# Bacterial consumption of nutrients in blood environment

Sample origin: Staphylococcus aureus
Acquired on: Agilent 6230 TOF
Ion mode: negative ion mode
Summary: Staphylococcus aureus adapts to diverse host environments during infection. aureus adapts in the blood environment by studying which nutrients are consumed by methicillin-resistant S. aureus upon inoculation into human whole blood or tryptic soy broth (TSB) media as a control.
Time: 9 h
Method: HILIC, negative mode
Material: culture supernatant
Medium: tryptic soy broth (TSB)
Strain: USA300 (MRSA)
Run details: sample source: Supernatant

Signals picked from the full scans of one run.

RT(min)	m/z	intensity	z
8.17	442.229	4.1e4	1
8.19	313.095	7.3e3	-
8.19	301.001	7.3e3	-
8.19	251.102	6.0e3	-
8.19	246.109	5.7e3	-
8.19	606.725	5.7e3	-
8.20	704.303	2.1e4	1
8.20	214.918	8.9e3	-
8.20	202.891	8.2e3	-
8.20	690.687	5.6e3	-
8.22	313.097	6.3e3	-
8.24	220.932	9.8e3	-
8.24	286.853	7.4e3	-
8.24	217.936	5.6e3	-
8.25	1098.560	7.2e3	1
8.25	370.814	6.9e3	-
8.25	354.840	6.7e3	-
8.25	522.763	6.0e3	-
8.27	1022.566	5.8e3	-
8.29	120.927	1.1e4	-
8.30	454.776	5.8e3	-
8.34	216.097	1.2e4	-
8.34	299.086	7.6e3	-
8.34	696.392	6.3e3	-
8.35	187.107	1.2e4	-
8.35	460.329	6.0e3	-
8.37	218.932	4.4e4	1
8.39	1021.624	6.7e3	-
8.39	240.087	6.7e3	-
8.39	182.988	5.6e3	-
8.44	242.101	5.4e3	-
8.45	412.219	2.1e4	1
8.45	270.879	6.9e3	-
8.47	118.930	2.6e4	-
8.49	251.098	6.7e3	-
8.49	438.802	6.7e3	-
8.54	266.932	8.2e3	-
8.54	659.156	5.4e3	-
8.55	217.935	5.3e3	-
8.59	173.092	1.6e4	-
8.64	428.214	7.6e3	-
8.64	621.200	6.4e3	-
8.64	551.318	5.3e3	-
8.65	650.515	1.3e4	-
8.65	326.042	5.4e3	-
8.67	413.217	5.3e3	-
8.69	258.049	9.6e3	-
8.69	210.065	8.9e3	-
8.69	1021.627	8.3e3	-
8.69	131.081	6.0e3	-
8.70	252.145	2.4e4	-
8.74	1141.763	1.0e4	1
8.74	685.356	7.0e3	-
8.74	668.345	6.4e3	-
8.75	299.153	2.1e4	1
8.75	341.181	1.2e4	-
8.75	757.300	1.0e4	-
8.77	840.259	5.4e3	-
8.80	672.335	2.5e4	1
8.80	228.097	2.5e4	-
8.80	756.296	2.2e4	-
8.80	342.180	6.2e3	-
8.82	677.544	8.0e3	-
8.82	587.128	7.0e3	-
8.82	253.144	5.3e3	-
8.84	740.323	1.1e4	-
8.85	488.199	2.5e4	1
8.85	232.092	1.9e4	-
8.87	526.156	1.2e4	1
8.87	181.976	6.7e3	-
8.89	234.100	5.3e3	-
8.90	510.181	8.7e3	1
8.94	333.006	1.2e4	-
8.94	1038.007	6.1e3	-
8.94	203.101	5.7e3	-
8.95	186.917	1.0e4	-
8.95	251.097	8.2e3	-
8.95	182.986	6.2e3	-
8.97	323.133	5.4e3	-
8.99	310.102	1.5e4	-
8.99	389.039	1.5e4	-
8.99	331.002	1.4e4	-
8.99	120.038	1.3e4	-
8.99	519.241	9.0e3	1
8.99	306.078	6.1e3	-
9.00	805.354	1.4e4	1
9.00	326.078	8.8e3	-
9.00	608.339	8.1e3	1
9.00	234.102	8.0e3	-
9.00	208.082	6.2e3	-
9.00	225.001	5.7e3	-
9.02	365.996	5.6e3	-
9.04	282.035	1.3e4	-
9.04	333.012	1.2e4	-
9.04	298.009	8.9e3	-
9.04	350.023	5.5e3	-
9.05	224.076	3.2e4	-
9.05	649.512	3.0e4	-
9.05	775.344	1.6e4	1
9.05	243.115	1.1e4	-
9.05	475.218	1.0e4	1
9.05	378.093	8.1e3	-
9.05	196.024	6.8e3	-
9.05	448.160	5.8e3	-
9.05	765.307	5.5e3	-
9.07	89.024	3.0e4	-
9.07	406.193	1.7e4	-
9.07	284.131	5.8e3	-
9.07	1037.990	5.5e3	-
9.07	394.063	5.3e3	-
9.09	791.338	1.2e4	1
9.10	129.973	1.3e4	-
9.10	136.985	1.0e4	-
9.10	278.090	9.1e3	-
9.10	202.082	7.4e3	-
9.10	86.988	6.4e3	-
9.10	812.305	6.0e3	1
9.12	374.131	2.2e4	-
9.12	796.330	1.1e4	1
9.12	753.414	6.4e3	1
9.12	154.037	6.4e3	-
9.12	786.304	6.1e3	-
9.14	589.309	7.4e3	-
9.14	293.066	6.6e3	-
9.14	300.071	6.0e3	-
9.15	549.180	2.1e4	1
9.15	253.093	2.0e4	-
9.15	355.195	8.8e3	-
9.15	571.162	8.4e3	1
9.15	587.136	6.7e3	1
9.15	391.175	5.6e3	-
9.17	963.551	1.4e4	1
9.17	609.116	5.5e3	-
9.19	474.182	1.3e4	-
9.19	135.028	8.2e3	-
9.19	162.075	6.9e3	-
9.19	1038.007	6.1e3	-
9.20	398.153	3.4e4	1
9.20	232.025	3.0e4	-
9.20	532.251	2.1e4	1
9.20	417.191	1.1e4	-
9.20	248.033	8.0e3	-
9.20	221.996	7.0e3	-
9.20	357.167	6.4e3	-
9.20	343.123	6.2e3	-
9.20	567.239	5.3e3	-
9.22	300.013	2.8e4	1
9.22	573.295	1.4e4	-
9.22	276.069	9.9e3	-
9.22	783.354	8.6e3	1
9.22	372.140	8.2e3	-
9.22	111.872	6.5e3	-
9.22	220.072	5.9e3	-
9.24	396.164	2.2e4	1
9.24	573.303	1.4e4	-
9.24	627.239	6.1e3	-
9.24	202.012	5.5e3	-
9.24	198.054	5.3e3	-
9.25	435.198	3.2e4	1
9.25	200.016	1.2e4	-
9.25	611.263	1.2e4	-
9.25	337.124	8.8e3	-
9.25	278.030	8.6e3	-
9.25	679.249	6.4e3	-
9.25	473.190	6.2e3	-
9.25	351.086	5.6e3	-
9.27	529.261	1.0e4	1
9.27	216.045	9.3e3	-
9.27	462.185	9.1e3	-
9.27	604.241	7.0e3	-
9.27	601.240	6.5e3	-
9.29	136.980	7.6e3	-
9.29	564.198	6.2e3	-
9.29	224.999	6.1e3	-
9.30	480.131	4.4e4	1
9.30	388.146	4.0e4	1
9.30	288.122	2.8e4	-
9.30	544.211	2.4e4	1
9.30	290.119	1.1e4	-
9.32	374.068	5.8e3	-
9.33	402.116	3.2e4	-
9.33	744.334	9.1e3	1
9.33	326.097	6.5e3	-
9.35	385.134	2.3e4	-
9.35	375.105	1.2e4	1
9.35	887.462	6.9e3	2
9.35	450.160	6.6e3	-
9.35	469.097	5.5e3	-
9.37	453.121	1.4e4	1
9.37	622.356	1.1e4	1
9.37	415.191	7.8e3	-
9.37	251.093	7.0e3	-
9.37	495.300	5.7e3	1
9.38	404.140	3.5e4	-
9.38	440.120	1.0e4	-
9.38	289.116	8.9e3	-
9.38	426.125	7.4e3	-
9.38	1021.601	7.4e3	-
9.38	326.094	6.3e3	-
9.40	431.139	1.8e4	1
